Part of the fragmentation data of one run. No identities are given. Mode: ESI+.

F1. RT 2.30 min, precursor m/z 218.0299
{201.099, 0.05} | {200.128, 0.09} | {190.164, 0.05} | {175.119, 0.34} | {157.998, 1.00} | {138.016, 0.06} | {83.022, 0.05}

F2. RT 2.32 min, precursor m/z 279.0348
{279.035, 1.00} | {203.915, 0.04} | {202.068, 0.15} | {194.944, 0.05} | {143.031, 0.70}

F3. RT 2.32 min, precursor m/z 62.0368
{62.037, 1.00} | {56.954, 0.02}

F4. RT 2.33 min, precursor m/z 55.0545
{55.055, 1.00} | {53.039, 0.37} | {53.003, 0.17}

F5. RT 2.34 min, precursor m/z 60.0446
{60.081, 0.41} | {60.053, 1.00} | {60.045, 0.43} | {59.930, 0.01}

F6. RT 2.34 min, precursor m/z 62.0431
{62.043, 1.00} | {62.037, 0.63}

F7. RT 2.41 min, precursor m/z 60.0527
{60.053, 1.00} | {54.006, 0.01}

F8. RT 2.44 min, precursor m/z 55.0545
{55.054, 1.00} | {53.039, 0.35} | {53.002, 0.15}

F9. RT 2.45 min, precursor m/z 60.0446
{60.045, 1.00} | {54.006, 0.02}

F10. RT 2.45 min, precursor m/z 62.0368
{62.043, 1.00} | {62.037, 0.60} | {62.032, 0.15} | {61.979, 0.04}

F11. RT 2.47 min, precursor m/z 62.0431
{62.043, 1.00} | {52.070, 0.02}

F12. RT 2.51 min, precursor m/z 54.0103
{54.042, 0.11} | {54.034, 0.02} | {54.006, 1.00} | {53.998, 0.75} | {53.939, 0.03} | {53.014, 0.01} | {53.003, 0.06}

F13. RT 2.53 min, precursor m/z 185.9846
{179.107, 0.49} | {158.092, 0.86} | {144.066, 0.84} | {140.107, 0.45} | {126.055, 0.96} | {90.948, 1.00}

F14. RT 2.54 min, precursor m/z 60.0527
{60.053, 1.00} | {54.006, 0.01}

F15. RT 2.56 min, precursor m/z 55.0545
{55.054, 1.00} | {53.039, 0.34} | {53.003, 0.15} | {51.023, 0.01}

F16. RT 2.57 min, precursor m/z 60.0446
{60.045, 1.00} | {54.006, 0.02}

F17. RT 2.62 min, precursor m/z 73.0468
{58.061, 0.18} | {57.058, 0.07} | {56.058, 0.97} | {55.054, 1.00}

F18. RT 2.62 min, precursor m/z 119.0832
{73.084, 1.00} | {72.081, 0.27} | {56.058, 0.11}

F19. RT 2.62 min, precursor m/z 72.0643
{57.058, 0.30} | {56.050, 0.05} | {55.055, 1.00}

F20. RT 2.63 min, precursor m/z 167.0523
{167.056, 1.00} | {157.046, 0.70} | {149.045, 0.15} | {149.024, 0.06} | {142.061, 0.04} | {139.035, 0.07} | {138.826, 0.03}

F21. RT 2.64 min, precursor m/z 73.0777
{58.061, 0.19} | {57.058, 0.08} | {56.058, 1.00} | {55.055, 0.50}

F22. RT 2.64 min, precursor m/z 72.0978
{57.058, 0.30} | {56.050, 0.05} | {55.055, 1.00}

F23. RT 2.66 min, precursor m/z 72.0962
{57.058, 0.31} | {56.050, 0.05} | {55.054, 1.00}

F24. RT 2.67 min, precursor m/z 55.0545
{55.054, 1.00} | {53.039, 0.38} | {53.002, 0.17} | {51.023, 0.02}

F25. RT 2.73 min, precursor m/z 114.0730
{108.958, 0.17} | {91.057, 0.12} | {90.948, 0.66} | {72.937, 1.00} | {70.065, 0.22}

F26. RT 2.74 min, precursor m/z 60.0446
{60.045, 1.00} | {54.006, 0.01} | {53.209, 0.01}

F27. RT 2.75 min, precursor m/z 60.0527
{60.053, 1.00} | {55.313, 0.01} | {54.006, 0.02}

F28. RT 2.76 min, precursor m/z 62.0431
{62.043, 1.00} | {59.521, 0.04}

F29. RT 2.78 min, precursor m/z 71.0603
{71.060, 0.53} | {68.526, 0.20} | {59.521, 0.32} | {58.998, 0.04} | {55.935, 0.07} | {54.034, 1.00} | {53.039, 0.05}

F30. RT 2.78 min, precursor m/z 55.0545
{55.055, 1.00} | {53.039, 0.40} | {53.003, 0.18}

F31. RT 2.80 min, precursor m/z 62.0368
{62.037, 1.00} | {59.521, 0.06} | {52.002, 0.04} | {50.196, 0.04}

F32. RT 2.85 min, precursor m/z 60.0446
{60.045, 1.00} | {52.997, 0.01}

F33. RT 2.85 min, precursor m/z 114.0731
{108.958, 0.16} | {91.057, 0.14} | {90.948, 0.67} | {86.071, 0.04} | {73.047, 0.04} | {72.937, 1.00}

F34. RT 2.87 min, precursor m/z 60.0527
{60.053, 1.00} | {54.006, 0.01}

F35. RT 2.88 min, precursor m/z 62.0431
{62.043, 1.00} | {59.521, 0.05} | {54.792, 0.02}

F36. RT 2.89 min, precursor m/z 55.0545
{55.054, 1.00} | {53.039, 0.39} | {53.003, 0.16} | {51.023, 0.03}

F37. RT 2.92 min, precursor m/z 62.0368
{62.037, 1.00} | {59.521, 0.07} | {53.950, 0.03}

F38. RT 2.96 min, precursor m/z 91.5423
{81.000, 0.11} | {79.021, 0.11} | {73.047, 0.49} | {72.937, 1.00} | {65.039, 0.07} | {62.990, 0.06} | {61.010, 0.09} | {55.935, 0.07}

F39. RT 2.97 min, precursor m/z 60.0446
{60.045, 1.00} | {54.006, 0.01}

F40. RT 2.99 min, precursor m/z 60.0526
{60.081, 0.65} | {60.053, 0.69} | {60.045, 1.00}

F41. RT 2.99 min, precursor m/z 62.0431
{62.043, 1.00} | {59.708, 0.02} | {59.521, 0.03} | {50.484, 0.02}

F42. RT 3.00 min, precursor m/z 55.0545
{55.054, 1.00} | {53.039, 0.37} | {53.002, 0.17}

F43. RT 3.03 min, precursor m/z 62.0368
{62.037, 1.00} | {50.330, 0.04}

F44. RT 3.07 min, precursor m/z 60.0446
{60.045, 1.00} | {54.006, 0.01}

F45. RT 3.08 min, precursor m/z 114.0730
{108.958, 0.17} | {91.057, 0.15} | {90.948, 0.66} | {86.071, 0.04} | {72.937, 1.00} | {68.050, 0.04}

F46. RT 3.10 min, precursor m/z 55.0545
{55.055, 1.00} | {53.039, 0.37} | {53.003, 0.16}

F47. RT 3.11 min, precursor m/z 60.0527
{60.081, 0.63} | {60.053, 0.89} | {60.045, 1.00} | {59.930, 0.02}

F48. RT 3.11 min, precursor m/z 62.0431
{62.043, 1.00} | {59.521, 0.04} | {58.450, 0.02}

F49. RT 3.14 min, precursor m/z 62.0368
{62.037, 1.00} | {59.521, 0.04} | {54.223, 0.03}

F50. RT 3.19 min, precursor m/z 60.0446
{60.045, 1.00} | {54.006, 0.01}

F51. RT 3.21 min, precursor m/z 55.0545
{55.055, 1.00} | {53.039, 0.38} | {53.014, 0.02} | {53.003, 0.16}

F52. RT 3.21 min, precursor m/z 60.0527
{60.081, 0.75} | {60.053, 1.00} | {60.045, 0.98}

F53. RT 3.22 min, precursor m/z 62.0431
{62.043, 1.00} | {59.094, 0.02} | {58.998, 0.03} | {58.527, 0.02} | {55.332, 0.02}

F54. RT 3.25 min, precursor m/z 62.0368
{62.043, 1.00} | {62.037, 0.66} | {61.979, 0.46} | {61.402, 0.02}

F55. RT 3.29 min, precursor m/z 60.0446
{60.081, 0.59} | {60.053, 1.00} | {60.045, 0.85} | {59.930, 0.01}

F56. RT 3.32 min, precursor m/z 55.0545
{55.054, 1.00} | {53.039, 0.37} | {53.003, 0.19} | {51.023, 0.02}

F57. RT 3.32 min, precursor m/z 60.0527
{60.053, 1.00} | {54.006, 0.01}

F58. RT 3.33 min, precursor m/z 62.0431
{62.043, 1.00} | {62.037, 0.67} | {62.032, 0.14} | {61.979, 0.24}

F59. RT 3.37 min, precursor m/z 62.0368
{62.037, 1.00} | {60.091, 0.07}

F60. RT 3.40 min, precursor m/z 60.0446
{60.045, 1.00} | {53.917, 0.01}

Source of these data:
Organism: Homo sapiens
This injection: material: serum (reference material SRM 971); method: LC-MS/MS positive, data-dependent MS2 setting IE2
Data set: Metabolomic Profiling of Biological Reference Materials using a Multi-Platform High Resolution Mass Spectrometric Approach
